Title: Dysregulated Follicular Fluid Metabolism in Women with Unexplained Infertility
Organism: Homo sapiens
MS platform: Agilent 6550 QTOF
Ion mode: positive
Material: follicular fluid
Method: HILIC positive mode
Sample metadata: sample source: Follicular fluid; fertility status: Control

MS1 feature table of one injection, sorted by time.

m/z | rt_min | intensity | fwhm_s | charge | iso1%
181.143 | 0.47 | 1.9e3 | 38 | - | -
339.197 | 0.53 | 2.7e3 | 43 | - | -
401.182 | 0.53 | 2.0e3 | 33 | - | -
303.135 | 0.75 | 1.6e3 | 25 | - | -
533.395 | 0.80 | 2.4e3 | 37 | - | -
445.208 | 0.80 | 1.8e3 | 22 | - | -
455.114 | 0.80 | 1.7e3 | 30 | - | -
539.282 | 0.80 | 1.7e3 | 33 | - | -
284.292 | 0.99 | 6.5e3 | 17 | - | -
862.775 | 0.99 | 6.1e3 | 13 | - | -
571.421 | 1.04 | 6.3e3 | 19 | - | -
776.565 | 1.04 | 4.1e3 | 28 | - | -
571.451 | 1.04 | 3.2e3 | 20 | - | -
399.321 | 1.08 | 7.3e3 | 16 | - | -
504.332 | 1.13 | 6.7e3 | 8 | - | -
402.266 | 1.13 | 5.6e3 | 8 | - | -
270.276 | 1.13 | 5.2e3 | 11 | - | -
852.784 | 1.13 | 5.1e3 | 16 | - | -
631.614 | 1.13 | 4.0e3 | 14 | - | -
754.531 | 1.27 | 7.0e3 | 13 | 1 | 49
707.534 | 1.27 | 5.1e3 | 13 | - | -
866.649 | 1.27 | 3.0e3 | 16 | - | -
854.690 | 1.35 | 6.9e3 | 19 | 1 | 62
824.549 | 1.35 | 6.7e3 | 17 | - | -
826.654 | 1.35 | 6.4e3 | 21 | - | -
842.650 | 1.35 | 6.2e3 | 19 | 1 | 48
792.660 | 1.35 | 5.6e3 | 13 | 1 | 47
822.532 | 1.35 | 4.7e3 | 19 | - | -
868.659 | 1.35 | 2.2e3 | 13 | - | -
538.478 | 1.39 | 5.6e3 | 16 | - | -
510.447 | 1.39 | 5.5e3 | 11 | - | -
185.128 | 1.39 | 5.3e3 | 13 | - | -
243.181 | 1.39 | 5.0e3 | 31 | - | -
125.106 | 1.39 | 4.7e3 | 25 | - | -
475.320 | 1.39 | 4.5e3 | 20 | - | -
856.710 | 1.39 | 4.4e3 | 24 | - | -
322.246 | 1.39 | 4.2e3 | 20 | - | -
512.462 | 1.39 | 3.9e3 | 11 | - | -
455.344 | 1.39 | 3.4e3 | 26 | - | -
362.238 | 1.39 | 3.3e3 | 16 | - | -
890.807 | 1.39 | 3.1e3 | 34 | 1 | 53
248.219 | 1.39 | 3.0e3 | 26 | - | -
830.688 | 1.39 | 2.9e3 | 115 | - | -
954.836 | 1.39 | 2.8e3 | 31 | - | -
239.147 | 1.39 | 2.7e3 | 49 | - | -
435.319 | 1.39 | 2.7e3 | 34 | - | -
283.173 | 1.39 | 2.6e3 | 34 | - | -
907.753 | 1.39 | 2.2e3 | 32 | - | -
930.837 | 1.44 | 7.0e3 | 37 | 1 | 57
805.610 | 1.44 | 5.6e3 | 20 | - | -
482.406 | 1.44 | 4.9e3 | 38 | - | -
153.064 | 1.44 | 2.5e3 | 11 | - | -
883.757 | 1.44 | 2.0e3 | 15 | - | -
778.564 | 1.49 | 6.9e3 | 21 | - | -
779.592 | 1.49 | 6.6e3 | 32 | - | -
124.999 | 1.49 | 6.5e3 | 26 | - | -
715.567 | 1.49 | 6.1e3 | 29 | 1 | 56
627.527 | 1.49 | 5.8e3 | 23 | 1 | 57
777.561 | 1.49 | 5.4e3 | 17 | - | -
685.557 | 1.49 | 5.1e3 | 23 | - | -
428.368 | 1.49 | 4.3e3 | 17 | - | -
623.496 | 1.49 | 3.6e3 | 13 | - | -
839.688 | 1.49 | 3.5e3 | 35 | - | -
956.852 | 1.49 | 3.2e3 | 29 | 1 | 61
687.539 | 1.53 | 3.0e3 | 29 | - | -
422.322 | 1.53 | 2.8e3 | 21 | - | -
880.813 | 1.53 | 2.6e3 | 28 | - | -
699.535 | 1.53 | 2.3e3 | 15 | - | -
932.852 | 1.60 | 5.6e3 | 32 | 1 | 53
849.628 | 1.60 | 4.8e3 | 29 | - | -
906.833 | 1.60 | 4.8e3 | 39 | 1 | 41
958.868 | 1.60 | 4.1e3 | 32 | 1 | 60
246.239 | 1.60 | 4.0e3 | 43 | - | -
679.504 | 1.60 | 3.5e3 | 17 | - | -
718.808 | 1.60 | 3.3e3 | 38 | - | -
185.136 | 1.60 | 3.2e3 | 35 | - | -
396.307 | 1.60 | 3.1e3 | 32 | - | -
923.776 | 1.60 | 3.0e3 | 31 | - | -
417.215 | 1.60 | 2.8e3 | 49 | - | -
700.527 | 1.60 | 2.0e3 | 21 | - | -
432.234 | 1.64 | 4.0e3 | 45 | - | -
746.839 | 1.64 | 3.7e3 | 33 | 1 | 53
221.168 | 1.64 | 3.2e3 | 21 | - | -
169.132 | 1.64 | 2.7e3 | 21 | - | -
661.521 | 1.64 | 2.6e3 | 38 | - | -
358.291 | 1.64 | 2.3e3 | 30 | - | -
327.249 | 1.64 | 1.9e3 | 30 | - | -
140.117 | 1.68 | 6.9e3 | 44 | - | -
647.505 | 1.68 | 4.8e3 | 35 | 1 | 41
372.307 | 1.68 | 4.7e3 | 32 | - | -
290.267 | 1.68 | 4.4e3 | 31 | - | -
240.230 | 1.68 | 4.0e3 | 35 | - | -
897.626 | 1.68 | 3.5e3 | 30 | - | -
399.325 | 1.68 | 3.4e3 | 24 | - | -
739.508 | 1.68 | 2.8e3 | 35 | - | -
446.238 | 1.68 | 2.6e3 | 21 | - | -
895.707 | 1.68 | 2.5e3 | 34 | - | -
824.759 | 1.68 | 2.1e3 | 34 | - | -
212.094 | 1.68 | 2.0e3 | 44 | - | -
697.518 | 1.74 | 4.5e3 | 38 | 1 | 44
201.100 | 1.74 | 4.0e3 | 44 | - | -
118.121 | 1.74 | 3.2e3 | 27 | - | -
716.517 | 1.74 | 3.0e3 | 35 | - | -
343.292 | 1.74 | 2.6e3 | 26 | - | -
263.103 | 1.74 | 2.5e3 | 44 | - | -
302.193 | 1.74 | 2.4e3 | 30 | - | -
270.190 | 1.74 | 2.1e3 | 54 | - | -
134.070 | 1.74 | 2.0e3 | 17 | - | -
474.263 | 1.74 | 1.8e3 | 10 | - | -
593.591 | 1.78 | 4.5e3 | 44 | 1 | 50
242.126 | 1.78 | 3.9e3 | 44 | - | -
297.145 | 1.78 | 3.8e3 | 38 | - | -
268.174 | 1.78 | 3.5e3 | 35 | - | -
199.153 | 1.78 | 3.4e3 | 47 | - | -
204.067 | 1.78 | 3.3e3 | 35 | - | -
282.189 | 1.78 | 3.0e3 | 49 | - | -
332.327 | 1.78 | 2.9e3 | 51 | - | -
711.534 | 1.78 | 2.7e3 | 32 | - | -
172.168 | 1.78 | 2.7e3 | 29 | - | -
249.074 | 1.78 | 2.6e3 | 29 | - | -
159.045 | 1.78 | 2.6e3 | 38 | - | -
666.611 | 1.78 | 2.3e3 | 15 | - | -
368.182 | 1.78 | 2.0e3 | 31 | - | -
186.220 | 1.78 | 1.9e3 | 31 | - | -
516.416 | 1.78 | 1.8e3 | 17 | - | -
320.161 | 1.84 | 4.9e3 | 47 | - | -
142.096 | 1.84 | 4.9e3 | 38 | - | -
156.111 | 1.84 | 4.7e3 | 35 | - | -
334.176 | 1.84 | 4.3e3 | 41 | - | -
671.566 | 1.84 | 3.9e3 | 23 | - | -
230.245 | 1.84 | 3.8e3 | 36 | - | -
721.499 | 1.84 | 3.6e3 | 33 | - | -
485.285 | 1.84 | 3.4e3 | 41 | - | -
138.101 | 1.84 | 3.1e3 | 41 | - | -
252.161 | 1.84 | 3.1e3 | 44 | - | -
118.085 | 1.84 | 3.1e3 | 35 | - | -
423.223 | 1.84 | 3.0e3 | 41 | - | -
152.116 | 1.84 | 2.9e3 | 44 | - | -
722.502 | 1.84 | 2.8e3 | 44 | - | -
352.186 | 1.84 | 2.7e3 | 41 | - | -
515.407 | 1.84 | 2.5e3 | 23 | - | -
250.157 | 1.84 | 2.3e3 | 15 | - | -
150.111 | 1.84 | 2.1e3 | 26 | - | -
366.260 | 1.84 | 2.0e3 | 21 | - | -
157.143 | 1.84 | 2.0e3 | 12 | - | -
170.127 | 1.84 | 1.9e3 | 21 | - | -
309.145 | 1.84 | 1.7e3 | 29 | - | -
168.111 | 1.84 | 1.6e3 | 18 | - | -
344.276 | 1.88 | 6.1e3 | 29 | - | -
213.132 | 1.88 | 5.5e3 | 44 | - | -
275.103 | 1.88 | 5.0e3 | 38 | - | -
227.148 | 1.88 | 4.1e3 | 49 | - | -
355.280 | 1.88 | 3.1e3 | 47 | - | -
364.186 | 1.88 | 2.9e3 | 44 | - | -
295.129 | 1.88 | 2.8e3 | 47 | - | -
606.442 | 1.88 | 2.6e3 | 31 | - | -
356.278 | 1.88 | 2.5e3 | 26 | - | -
302.302 | 1.88 | 2.5e3 | 44 | - | -
577.407 | 1.88 | 2.1e3 | 58 | - | -
241.163 | 1.88 | 1.9e3 | 18 | - | -
407.193 | 1.88 | 1.8e3 | 23 | - | -
289.118 | 1.88 | 1.7e3 | 38 | - | -
552.395 | 1.92 | 6.9e3 | 37 | - | -
158.152 | 1.92 | 6.1e3 | 44 | - | -
265.120 | 1.92 | 2.9e3 | 46 | - | -
590.447 | 1.92 | 2.7e3 | 44 | - | -
832.688 | 1.92 | 2.2e3 | 20 | - | -
718.425 | 1.92 | 2.1e3 | 14 | - | -
572.364 | 1.98 | 6.6e3 | 30 | 1 | 33
564.432 | 1.98 | 6.2e3 | 74 | 1 | 38
792.662 | 1.98 | 5.2e3 | 23 | 1 | 52
538.382 | 1.98 | 4.4e3 | 93 | - | -
526.422 | 1.98 | 4.3e3 | 55 | - | -
590.317 | 1.98 | 2.1e3 | 19 | - | -
874.659 | 2.02 | 7.2e3 | 25 | 1 | 52
902.690 | 2.02 | 6.9e3 | 27 | 1 | 54
856.574 | 2.02 | 6.8e3 | 25 | 1 | 53
540.427 | 2.02 | 4.4e3 | 23 | - | -
848.547 | 2.02 | 4.3e3 | 38 | 1 | 53
549.367 | 2.02 | 4.2e3 | 103 | - | -
844.516 | 2.02 | 2.9e3 | 40 | - | -
900.674 | 2.02 | 2.9e3 | 22 | - | -
872.643 | 2.02 | 2.7e3 | 19 | 1 | 59
854.561 | 2.02 | 2.6e3 | 19 | - | -
846.529 | 2.02 | 2.4e3 | 50 | - | -
872.545 | 2.02 | 1.9e3 | 19 | - | -
317.247 | 2.02 | 1.6e3 | 19 | - | -
860.606 | 2.08 | 6.6e3 | 25 | 1 | 49
820.518 | 2.08 | 5.4e3 | 90 | 1 | 54
858.589 | 2.08 | 4.5e3 | 27 | 1 | 48
846.629 | 2.08 | 3.6e3 | 25 | 1 | 54
881.708 | 2.08 | 3.5e3 | 35 | 1 | 38
906.723 | 2.08 | 3.3e3 | 75 | 1 | 53
892.665 | 2.08 | 1.8e3 | 16 | - | -
862.622 | 2.13 | 5.4e3 | 25 | 1 | 48
904.704 | 2.13 | 4.8e3 | 29 | 1 | 56
791.569 | 2.13 | 4.6e3 | 22 | - | -
868.657 | 2.13 | 2.2e3 | 44 | - | -
843.653 | 2.16 | 2.4e3 | 54 | - | -
870.676 | 2.16 | 1.4e3 | 35 | - | -
802.530 | 2.16 | 1.3e3 | 23 | - | -
778.531 | 2.24 | 2.9e3 | 54 | 1 | 48
186.076 | 2.24 | 1.3e3 | 35 | - | -
800.608 | 2.30 | 7.0e3 | 29 | - | -
754.532 | 2.30 | 4.5e3 | 57 | 1 | 50
844.655 | 2.40 | 2.7e3 | 57 | 1 | 47
494.261 | 2.40 | 1.1e3 | 25 | - | -
718.569 | 2.46 | 5.9e3 | 44 | - | -
802.660 | 2.46 | 4.3e3 | 19 | - | -
799.541 | 2.46 | 2.3e3 | 38 | - | -
857.708 | 2.46 | 1.6e3 | 41 | - | -
679.504 | 2.50 | 3.1e3 | 23 | 1 | 50
868.543 | 2.50 | 1.9e3 | 23 | - | -
412.282 | 2.56 | 1.9e3 | 23 | - | -
566.439 | 2.56 | 1.6e3 | 19 | - | -
825.552 | 2.62 | 2.4e3 | 81 | - | -
753.512 | 2.62 | 1.2e3 | 32 | - | -
989.646 | 2.66 | 2.6e3 | 38 | 1 | 74
716.536 | 2.66 | 1.3e3 | 33 | - | -
963.630 | 2.72 | 1.7e3 | 19 | - | -
528.265 | 2.77 | 3.4e3 | 25 | - | -
681.482 | 2.77 | 2.0e3 | 19 | - | -
798.589 | 2.81 | 6.8e3 | 22 | - | -
776.505 | 2.81 | 2.3e3 | 22 | - | -
313.271 | 2.81 | 2.2e3 | 29 | - | -
487.276 | 2.81 | 2.1e3 | 40 | - | -
584.466 | 2.81 | 1.6e3 | 52 | - | -
526.423 | 2.89 | 4.6e3 | 94 | - | -
791.609 | 2.89 | 3.2e3 | 29 | - | -
268.261 | 2.89 | 2.4e3 | 22 | - | -
976.620 | 2.89 | 2.3e3 | 54 | - | -
538.414 | 2.89 | 1.9e3 | 51 | - | -
559.293 | 2.89 | 1.8e3 | 28 | - | -
536.400 | 2.89 | 1.7e3 | 57 | - | -
136.060 | 2.93 | 5.7e3 | 54 | - | -
952.620 | 2.93 | 4.6e3 | 98 | 1 | 64
536.294 | 2.93 | 4.2e3 | 73 | - | -
538.478 | 2.93 | 4.2e3 | 28 | - | -
980.651 | 2.93 | 3.1e3 | 71 | 1 | 61
512.461 | 2.93 | 2.9e3 | 19 | - | -
978.637 | 2.93 | 2.6e3 | 41 | - | -
288.213 | 2.93 | 2.5e3 | 44 | - | -
838.503 | 2.93 | 2.3e3 | 47 | - | -
532.331 | 2.97 | 3.0e3 | 76 | - | -
563.325 | 2.97 | 2.5e3 | 50 | - | -
977.638 | 2.97 | 2.0e3 | 32 | - | -
281.292 | 2.97 | 1.9e3 | 42 | - | -
482.401 | 3.04 | 5.0e3 | 73 | - | -
719.567 | 3.04 | 4.0e3 | 113 | - | -
516.302 | 3.04 | 3.7e3 | 76 | - | -
574.314 | 3.04 | 3.4e3 | 83 | - | -
954.633 | 3.04 | 3.4e3 | 62 | - | -
383.319 | 3.04 | 1.9e3 | 35 | - | -
240.229 | 3.09 | 4.6e3 | 42 | - | -
490.284 | 3.09 | 3.5e3 | 92 | - | -
567.320 | 3.09 | 2.6e3 | 79 | - | -
454.383 | 3.09 | 2.5e3 | 17 | - | -
470.312 | 3.09 | 2.3e3 | 54 | - | -
144.101 | 3.09 | 1.9e3 | 19 | - | -
343.291 | 3.13 | 3.7e3 | 76 | - | -
232.073 | 3.13 | 2.8e3 | 61 | - | -
326.375 | 3.13 | 2.3e3 | 185 | - | -
533.398 | 3.13 | 2.1e3 | 33 | - | -
371.321 | 3.13 | 2.1e3 | 26 | - | -
484.324 | 3.13 | 1.9e3 | 34 | - | -
428.368 | 3.19 | 5.3e3 | 28 | - | -
250.081 | 3.19 | 3.6e3 | 55 | - | -
460.248 | 3.19 | 3.5e3 | 67 | - | -
604.306 | 3.19 | 2.4e3 | 48 | - | -
242.126 | 3.25 | 6.6e3 | 88 | - | -
593.592 | 3.25 | 6.0e3 | 98 | 1 | 43
255.227 | 3.25 | 2.9e3 | 84 | - | -
904.820 | 3.25 | 2.7e3 | 53 | - | -
901.794 | 3.25 | 2.4e3 | 61 | - | -
268.105 | 3.25 | 2.4e3 | 21 | - | -
293.151 | 3.25 | 2.3e3 | 24 | - | -
368.421 | 3.29 | 6.3e3 | 121 | - | -
687.541 | 3.29 | 6.3e3 | 39 | 1 | 54
690.611 | 3.29 | 6.0e3 | 29 | - | -
422.322 | 3.29 | 4.3e3 | 29 | - | -
559.511 | 3.29 | 3.6e3 | 86 | - | -
878.803 | 3.29 | 3.6e3 | 83 | - | -
367.332 | 3.29 | 3.0e3 | 31 | - | -
161.132 | 3.29 | 3.0e3 | 19 | - | -
848.760 | 3.29 | 2.8e3 | 83 | - | -
553.385 | 3.29 | 2.7e3 | 97 | - | -
587.542 | 3.29 | 2.6e3 | 73 | - | -
282.277 | 3.34 | 6.3e3 | 128 | - | -
592.313 | 3.34 | 6.2e3 | 112 | - | -
532.396 | 3.34 | 6.0e3 | 95 | - | -
398.238 | 3.34 | 5.2e3 | 51 | - | -
620.430 | 3.34 | 5.0e3 | 199 | - | -
850.776 | 3.34 | 4.8e3 | 79 | 1 | 57
898.773 | 3.34 | 3.5e3 | 83 | 1 | 63
212.156 | 3.34 | 3.0e3 | 91 | - | -
105.069 | 3.34 | 2.8e3 | 38 | - | -
283.174 | 3.34 | 2.5e3 | 97 | - | -
794.712 | 3.34 | 2.3e3 | 29 | - | -
339.201 | 3.34 | 2.1e3 | 57 | - | -
423.168 | 3.34 | 2.1e3 | 23 | - | -
434.308 | 3.40 | 6.0e3 | 50 | - | -
396.307 | 3.40 | 6.0e3 | 29 | - | -
358.291 | 3.40 | 4.5e3 | 33 | - | -
198.122 | 3.40 | 2.9e3 | 81 | - | -
397.306 | 3.40 | 2.7e3 | 19 | - | -
553.242 | 3.40 | 2.6e3 | 92 | - | -
537.389 | 3.40 | 2.5e3 | 60 | - | -
822.744 | 3.40 | 2.5e3 | 62 | - | -
533.335 | 3.40 | 2.3e3 | 83 | - | -
652.407 | 3.40 | 2.1e3 | 58 | - | -
896.759 | 3.40 | 2.1e3 | 21 | - | -
124.085 | 3.44 | 5.9e3 | 76 | - | -
488.354 | 3.44 | 3.5e3 | 105 | - | -
714.394 | 3.44 | 2.8e3 | 70 | - | -
191.072 | 3.44 | 2.8e3 | 39 | - | -
716.409 | 3.44 | 2.7e3 | 52 | - | -
321.163 | 3.44 | 2.5e3 | 70 | - | -
112.086 | 3.44 | 2.5e3 | 54 | - | -
619.484 | 3.44 | 2.3e3 | 44 | - | -
137.044 | 3.52 | 7.0e3 | 35 | - | -
160.106 | 3.52 | 6.6e3 | 68 | - | -
282.190 | 3.52 | 6.3e3 | 101 | - | -
576.404 | 3.52 | 5.5e3 | 202 | - | -
137.025 | 3.52 | 5.1e3 | 67 | - | -
174.122 | 3.52 | 4.6e3 | 76 | - | -
152.116 | 3.52 | 4.5e3 | 86 | - | -
114.101 | 3.52 | 4.3e3 | 73 | - | -
170.127 | 3.52 | 4.0e3 | 89 | - | -
752.509 | 3.52 | 3.3e3 | 131 | - | -
140.080 | 3.52 | 3.0e3 | 71 | - | -
392.277 | 3.52 | 2.9e3 | 29 | - | -
310.307 | 3.52 | 2.9e3 | 128 | - | -
656.574 | 3.52 | 2.8e3 | 50 | - | -
232.210 | 3.52 | 2.7e3 | 66 | - | -
852.659 | 3.52 | 2.5e3 | 14 | - | -
685.429 | 3.52 | 2.5e3 | 57 | - | -
567.567 | 3.52 | 2.5e3 | 86 | - | -
419.228 | 3.52 | 2.1e3 | 42 | - | -
263.103 | 3.57 | 6.6e3 | 86 | - | -
201.100 | 3.57 | 5.4e3 | 92 | - | -
595.583 | 3.57 | 4.9e3 | 54 | - | -
356.277 | 3.57 | 4.5e3 | 57 | - | -
225.132 | 3.57 | 3.9e3 | 86 | - | -
239.147 | 3.57 | 3.8e3 | 86 | - | -
128.117 | 3.57 | 3.8e3 | 76 | - | -
388.251 | 3.57 | 2.8e3 | 113 | - | -
224.129 | 3.57 | 2.7e3 | 48 | - | -
556.435 | 3.57 | 2.6e3 | 126 | - | -
439.218 | 3.57 | 2.4e3 | 43 | - | -
284.170 | 3.57 | 2.4e3 | 67 | - | -
312.205 | 3.57 | 2.3e3 | 22 | - | -
216.132 | 3.57 | 2.1e3 | 46 | - | -
295.129 | 3.61 | 6.1e3 | 81 | - | -
680.472 | 3.61 | 3.4e3 | 73 | - | -
540.530 | 3.61 | 2.7e3 | 103 | - | -
451.219 | 3.61 | 2.6e3 | 42 | - | -
280.176 | 3.61 | 2.5e3 | 61 | - | -
419.311 | 3.61 | 2.4e3 | 54 | - | -
628.543 | 3.61 | 2.4e3 | 29 | - | -
808.728 | 3.61 | 2.3e3 | 23 | - | -
166.095 | 3.61 | 2.3e3 | 45 | - | -
175.144 | 3.61 | 2.2e3 | 29 | - | -
540.440 | 3.61 | 2.2e3 | 88 | - | -
169.096 | 3.61 | 2.1e3 | 28 | - | -
316.209 | 3.68 | 6.1e3 | 89 | - | -
515.408 | 3.68 | 5.5e3 | 71 | - | -
155.052 | 3.68 | 5.0e3 | 24 | - | -
262.069 | 3.68 | 4.9e3 | 61 | - | -
366.260 | 3.68 | 4.6e3 | 38 | - | -
184.106 | 3.68 | 4.1e3 | 74 | - | -
302.302 | 3.68 | 4.0e3 | 100 | - | -
348.155 | 3.68 | 3.6e3 | 91 | - | -
127.085 | 3.68 | 3.3e3 | 73 | - | -
168.111 | 3.68 | 3.2e3 | 83 | - | -
195.121 | 3.68 | 2.9e3 | 69 | - | -
391.280 | 3.68 | 2.8e3 | 64 | - | -
211.118 | 3.68 | 2.8e3 | 73 | - | -
144.102 | 3.68 | 2.6e3 | 36 | - | -
684.605 | 3.68 | 2.5e3 | 50 | - | -
254.195 | 3.68 | 2.4e3 | 69 | - | -
353.226 | 3.68 | 2.3e3 | 78 | - | -
100.075 | 3.68 | 2.3e3 | 47 | - | -
658.503 | 3.68 | 2.2e3 | 126 | - | -
169.143 | 3.68 | 2.1e3 | 48 | - | -
268.174 | 3.73 | 6.1e3 | 91 | - | -
380.182 | 3.73 | 6.1e3 | 79 | - | -
138.101 | 3.73 | 5.8e3 | 91 | - | -
135.009 | 3.73 | 5.5e3 | 55 | - | -
149.023 | 3.73 | 4.7e3 | 67 | - | -
623.613 | 3.73 | 4.5e3 | 54 | 1 | 52
708.484 | 3.73 | 4.4e3 | 131 | - | -
346.139 | 3.73 | 4.3e3 | 79 | - | -
437.196 | 3.73 | 4.0e3 | 86 | - | -
155.080 | 3.73 | 3.6e3 | 89 | - | -
218.206 | 3.73 | 3.6e3 | 91 | - | -
589.455 | 3.73 | 3.1e3 | 38 | - | -
311.160 | 3.73 | 2.9e3 | 79 | - | -
111.090 | 3.73 | 2.9e3 | 48 | - | -
596.588 | 3.73 | 2.8e3 | 54 | - | -
209.138 | 3.73 | 2.7e3 | 91 | - | -
